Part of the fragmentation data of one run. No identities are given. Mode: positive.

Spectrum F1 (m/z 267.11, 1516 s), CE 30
TOP | 51.16; 62.89; 62.94; 65.45; 65.46; 68.10; 68.15; 89.05; 133.80; 166.01; 173.13; 189.22; 225.65; 225.66

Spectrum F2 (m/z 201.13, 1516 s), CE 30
TOP | 54.93; 68.20; 68.20; 68.23; 71.10; 73.28; 74.15; 81.65; 97.43; 98.15; 102.10; 121.57; 122.09; 126.56

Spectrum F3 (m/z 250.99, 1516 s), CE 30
HIGH | 62.92; 65.34; 65.45; 77.20; 80.71; 92.72; 92.83; 115.26; 127.12; 127.80; 178.27; 178.32; 193.60
TOP | 224.28

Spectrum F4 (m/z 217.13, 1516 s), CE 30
TOP | 58.48; 62.91; 65.64; 71.09; 71.19; 84.64; 92.76; 99.85; 113.89; 140.17; 170.60; 190.52; 205.93; 213.11

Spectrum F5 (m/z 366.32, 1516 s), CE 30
HIGH | 58.58; 62.57; 62.85; 62.94; 64.12; 68.08; 68.35; 90.90; 96.03; 96.52; 102.10; 289.17; 301.49
TOP | 222.59

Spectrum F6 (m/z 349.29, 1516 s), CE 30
HIGH | 65.43; 68.11; 73.98; 74.91; 85.39; 89.84; 139.62; 148.43; 162.23; 199.48; 244.69
TOP | 77.30; 100.44; 225.14

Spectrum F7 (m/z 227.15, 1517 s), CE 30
HIGH | 63.45; 63.69; 66.01; 71.62; 81.53; 111.35; 122.35; 202.96
TOP | 59.94; 68.73; 68.80; 130.52; 131.71; 224.85

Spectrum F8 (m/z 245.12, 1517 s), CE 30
HIGH | 62.97; 68.18; 71.02; 71.09; 72.57; 75.71; 75.77; 84.54; 90.32; 126.51; 165.77; 210.65; 224.22
TOP | 224.21

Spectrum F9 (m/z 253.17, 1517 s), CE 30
HIGH | 52.60; 53.02; 53.64; 56.42; 65.44; 65.54; 84.19; 94.60; 98.94; 181.87; 222.54
TOP | 68.15; 76.95; 224.91

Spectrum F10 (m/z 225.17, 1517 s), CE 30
TOP | 53.32; 65.57; 70.88; 74.21; 77.57; 107.47; 119.92; 127.37; 129.22; 131.48; 147.23; 167.71; 213.12; 214.70

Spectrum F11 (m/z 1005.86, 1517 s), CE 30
HIGH | 70.96; 74.53; 82.13; 106.62; 157.66; 189.63; 203.31; 224.60; 265.77; 279.18; 488.79; 646.09; 809.86
TOP | 224.59

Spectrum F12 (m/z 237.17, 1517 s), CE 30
HIGH | 58.82; 59.29; 59.50; 63.48; 63.54; 66.10; 66.14; 68.76; 71.41; 81.66; 132.67; 148.24
TOP | 224.58

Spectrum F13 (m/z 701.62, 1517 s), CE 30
HIGH | 59.03; 62.96; 68.14; 68.24; 73.77; 84.51; 149.68; 168.03; 281.94; 285.92; 315.87; 358.44; 377.87
TOP | 223.83

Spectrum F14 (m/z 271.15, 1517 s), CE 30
HIGH | 51.47; 57.74; 71.03; 71.73; 74.26; 74.27; 84.54; 84.71; 88.88; 95.46; 149.67; 214.75; 263.88
TOP | 222.73

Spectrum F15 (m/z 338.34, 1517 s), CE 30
HIGH | 58.15; 62.86; 62.96; 65.42; 76.83; 97.93; 125.62; 152.05; 157.36; 174.24; 184.15; 202.57; 312.55
TOP | 225.52

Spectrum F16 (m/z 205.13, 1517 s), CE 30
TOP | 59.76; 62.91; 65.35; 65.45; 74.02; 77.30; 85.49; 110.28; 112.02; 122.62; 124.69; 144.77; 154.35

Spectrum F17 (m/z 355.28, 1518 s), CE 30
HIGH | 64.64; 66.05; 68.08; 111.22; 121.80; 139.88; 155.02; 169.89; 222.49; 251.92; 292.93; 320.16
TOP | 222.51; 301.49

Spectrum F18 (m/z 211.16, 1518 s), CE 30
TOP | 58.11; 60.47; 62.91; 62.94; 64.94; 66.23; 81.60; 110.41; 110.97; 134.90; 146.94; 185.98

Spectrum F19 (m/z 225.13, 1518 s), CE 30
MID | 57.63; 68.28; 71.15; 77.41; 79.56; 98.50; 141.81; 154.88; 180.13; 212.94; 220.56
HIGH | 84.68; 93.70
TOP | 221.91

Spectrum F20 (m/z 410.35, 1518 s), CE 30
HIGH | 57.57; 65.47; 72.41; 77.35; 163.72; 168.38; 364.27
TOP | 62.92; 62.94; 73.95; 84.59; 95.07; 225.32; 301.49

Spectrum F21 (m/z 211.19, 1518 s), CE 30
TOP | 52.06; 61.11; 63.57; 68.76; 71.62; 72.90; 78.05; 84.03; 86.29; 88.44; 113.33; 146.90

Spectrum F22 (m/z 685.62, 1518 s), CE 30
HIGH | 63.03; 65.55; 67.44; 68.17; 68.58; 77.48; 77.50; 112.41; 188.78; 286.89; 307.79; 339.32; 370.77
TOP | 225.38

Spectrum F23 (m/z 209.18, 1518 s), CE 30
TOP | 56.50; 62.87; 65.41; 68.18; 68.22; 68.23; 70.91; 71.10; 89.83; 92.66; 116.76; 126.88; 129.24; 195.53

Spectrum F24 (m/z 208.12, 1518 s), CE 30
TOP | 53.28; 55.81; 58.54; 61.13; 63.04; 66.69; 68.09; 68.20; 77.31; 90.58; 102.69; 105.69; 117.47; 139.30

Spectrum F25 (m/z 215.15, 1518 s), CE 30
TOP | 58.54; 62.93; 68.02; 68.08; 70.95; 74.66; 77.27; 97.25; 102.11; 124.35; 138.23; 163.21; 166.32; 211.65

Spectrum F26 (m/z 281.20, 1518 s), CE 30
HIGH | 56.48; 61.03; 66.01; 66.03; 77.61; 107.91; 129.92; 131.59; 133.17; 143.46; 223.60; 258.75
TOP | 223.62; 223.63

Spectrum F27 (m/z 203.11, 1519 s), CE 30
TOP | 52.45; 52.79; 57.48; 63.03; 65.50; 65.52; 68.21; 68.30; 71.05; 71.06; 77.50; 85.06; 128.68; 173.53

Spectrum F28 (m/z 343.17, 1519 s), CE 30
HIGH | 57.88; 59.43; 65.45; 68.26; 76.84; 77.45; 79.53; 79.96; 113.39; 120.52; 143.32; 205.66; 305.33
TOP | 223.25

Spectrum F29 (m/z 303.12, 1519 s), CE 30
MID | 59.00; 157.64; 194.04
HIGH | 51.09; 65.44; 68.21; 77.26; 77.37; 77.84; 198.01; 213.48; 258.82; 301.49
TOP | 222.33

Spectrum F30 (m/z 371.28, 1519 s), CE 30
TOP | 52.49; 56.96; 65.29; 76.16; 84.40; 87.57; 107.56; 152.32; 152.82; 186.34; 212.36; 224.18; 224.97; 322.62

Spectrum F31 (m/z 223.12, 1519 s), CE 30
TOP | 54.57; 59.26; 65.56; 68.62; 74.90; 95.67; 141.58; 143.29; 172.73

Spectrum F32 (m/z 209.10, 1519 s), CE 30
TOP | 50.07; 53.51; 62.98; 65.59; 68.24; 76.51; 77.47; 78.06; 92.97; 93.02; 123.02; 135.68; 181.66; 194.25

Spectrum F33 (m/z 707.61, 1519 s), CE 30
TOP | 57.40; 63.04; 77.41; 103.21; 136.86; 184.67; 224.22; 227.15; 241.48; 270.99; 354.10; 354.88; 408.72; 446.07

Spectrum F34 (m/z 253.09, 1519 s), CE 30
HIGH | 60.53; 60.56; 62.91; 65.45; 65.45; 68.15; 68.16; 74.52; 74.78; 80.81; 84.45; 107.61; 160.96
TOP | 224.86

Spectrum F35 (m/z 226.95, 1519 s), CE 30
TOP | 53.02; 54.80; 60.50; 65.28; 71.06; 74.32; 83.25; 92.67; 97.77; 106.72; 136.47; 159.18; 163.56; 168.13

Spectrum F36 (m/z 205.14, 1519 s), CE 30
TOP | 58.83; 60.98; 63.48; 63.50; 63.57; 68.80; 89.62; 93.66; 104.30; 107.90; 116.12; 176.34; 194.00; 197.69

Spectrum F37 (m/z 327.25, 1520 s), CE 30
HIGH | 54.52; 56.05; 62.97; 65.51; 68.20; 68.21; 82.55; 92.85; 115.45; 210.22; 224.38; 233.59; 241.27
TOP | 301.49

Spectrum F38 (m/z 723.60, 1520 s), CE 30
TOP | 54.89; 62.92; 63.03; 68.15; 68.27; 68.79; 106.46; 136.03; 142.07; 143.42; 225.38; 225.39; 301.48; 525.37

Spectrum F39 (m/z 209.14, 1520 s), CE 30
TOP | 53.35; 65.46; 65.46; 74.07; 74.15; 77.41; 77.46; 94.86; 99.17; 110.11; 127.07; 150.89; 166.57; 182.66

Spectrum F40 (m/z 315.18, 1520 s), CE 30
HIGH | 55.78; 65.51; 66.43; 68.28; 80.81; 88.55; 104.30; 139.96; 208.88; 209.73; 239.41; 247.74; 293.55
TOP | 223.32

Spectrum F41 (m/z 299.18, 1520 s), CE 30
HIGH | 50.15; 53.11; 63.51; 67.33; 73.77; 75.94; 81.73; 119.03; 138.91; 185.76; 233.59; 248.58; 271.87
TOP | 223.31

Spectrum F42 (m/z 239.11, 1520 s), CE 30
HIGH | 63.76; 69.12; 69.14; 83.94; 85.77; 92.67; 99.91; 102.10; 134.06; 154.35; 178.06; 200.44; 216.20
TOP | 224.54

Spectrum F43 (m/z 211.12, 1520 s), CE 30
TOP | 54.10; 55.02; 65.91; 67.98; 68.63; 68.63; 85.13; 92.18; 110.58; 188.04; 195.24

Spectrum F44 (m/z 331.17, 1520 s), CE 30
MID | 69.89; 137.28; 253.10
HIGH | 51.74; 56.08; 63.30; 64.10; 65.81; 68.53; 150.20; 212.13; 235.06; 327.18
TOP | 222.54

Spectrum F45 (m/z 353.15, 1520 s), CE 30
HIGH | 61.36; 62.69; 63.72; 76.27; 78.49; 85.59; 88.85; 102.68; 103.38; 139.88; 184.22; 222.52; 301.48
TOP | 222.53

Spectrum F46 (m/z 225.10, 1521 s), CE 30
HIGH | 64.73; 94.63; 97.47
TOP | 60.31; 61.58; 62.67; 92.99; 101.39; 102.10; 119.36; 125.46; 149.64; 180.27; 224.75

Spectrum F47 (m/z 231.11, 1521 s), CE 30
HIGH | 58.12; 68.11; 71.02; 73.99; 77.22; 85.72; 133.17; 141.03; 147.98; 207.27; 225.36
TOP | 102.10; 222.68; 222.70

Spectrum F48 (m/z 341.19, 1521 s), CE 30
HIGH | 62.77; 65.27; 68.00; 70.79; 77.16; 88.17; 93.16; 130.62; 180.49; 180.99; 190.78; 192.16; 215.99
TOP | 225.45

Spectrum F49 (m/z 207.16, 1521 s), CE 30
TOP | 51.15; 51.56; 54.96; 55.94; 62.38; 62.70; 62.75; 67.93; 67.95; 67.96; 77.68; 88.24; 119.76; 141.15

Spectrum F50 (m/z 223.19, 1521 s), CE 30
TOP | 51.37; 59.88; 60.47; 60.94; 63.26; 63.44; 66.04; 80.21; 100.83; 102.86; 142.16; 143.80; 149.25; 171.89

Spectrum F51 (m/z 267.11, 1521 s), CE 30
HIGH | 52.12; 52.74; 68.15; 85.65; 86.44; 86.60; 141.95; 152.60; 157.58; 162.77; 210.70; 212.83; 267.13
TOP | 222.72

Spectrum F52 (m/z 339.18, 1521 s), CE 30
HIGH | 92.67; 245.69; 307.08
TOP | 62.92; 65.40; 68.03; 115.26; 120.91; 151.27; 224.80; 224.81; 234.08; 278.47; 301.48

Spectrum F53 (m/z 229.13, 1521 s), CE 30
HIGH | 57.22; 62.73; 62.82; 65.41; 65.48; 68.09; 68.12; 68.13; 109.15; 181.83; 185.37; 203.44; 226.39
TOP | 222.92

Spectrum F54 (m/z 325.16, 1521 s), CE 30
HIGH | 55.88; 56.66; 61.99; 62.77; 65.34; 73.98; 107.51; 160.10; 171.20; 188.16; 211.37; 301.49
TOP | 222.92

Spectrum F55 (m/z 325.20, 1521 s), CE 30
HIGH | 54.55; 61.02; 63.40; 63.44; 68.67; 74.70; 77.95; 79.93; 97.33; 138.61; 213.32; 222.89; 244.67
TOP | 222.91

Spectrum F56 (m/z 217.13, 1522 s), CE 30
TOP | 62.35; 65.67; 68.33; 71.31; 81.14; 88.66; 94.81; 102.54; 106.43; 107.43; 111.38; 115.26; 122.10; 133.93

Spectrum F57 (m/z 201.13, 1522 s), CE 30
HIGH | 50.77; 58.30; 63.06; 87.80
TOP | 63.01; 63.03; 68.25; 68.42; 71.52; 72.05; 76.33; 77.43; 120.65; 136.59

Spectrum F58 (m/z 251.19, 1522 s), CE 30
HIGH | 50.72; 63.01; 65.55; 65.57; 65.65; 68.29; 71.12; 105.60; 115.26; 179.50; 188.23; 204.83; 227.88
TOP | 225.03

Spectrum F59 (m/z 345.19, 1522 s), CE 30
HIGH | 53.02; 66.08; 66.20; 71.78; 81.52; 91.07; 96.44; 99.18; 114.04; 120.88; 134.83; 222.64; 301.48
TOP | 222.63

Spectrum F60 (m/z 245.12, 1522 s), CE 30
HIGH | 61.25; 81.73; 82.92
TOP | 63.62; 71.23; 80.89; 85.94; 88.61; 94.27; 126.16; 169.19; 224.39; 225.15

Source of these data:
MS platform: Thermo Q Exactive HF-X Orbitrap
Sample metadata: run type: pooled QC; method: reversed phase C30, polarity switching; sec fraction: QC Pool; sample source: Plasma VLDL Fraction; chromatography: Reversed phase; Thermo Accucore C30 (150 x 2.1 mm, 2.6 µm)
Title: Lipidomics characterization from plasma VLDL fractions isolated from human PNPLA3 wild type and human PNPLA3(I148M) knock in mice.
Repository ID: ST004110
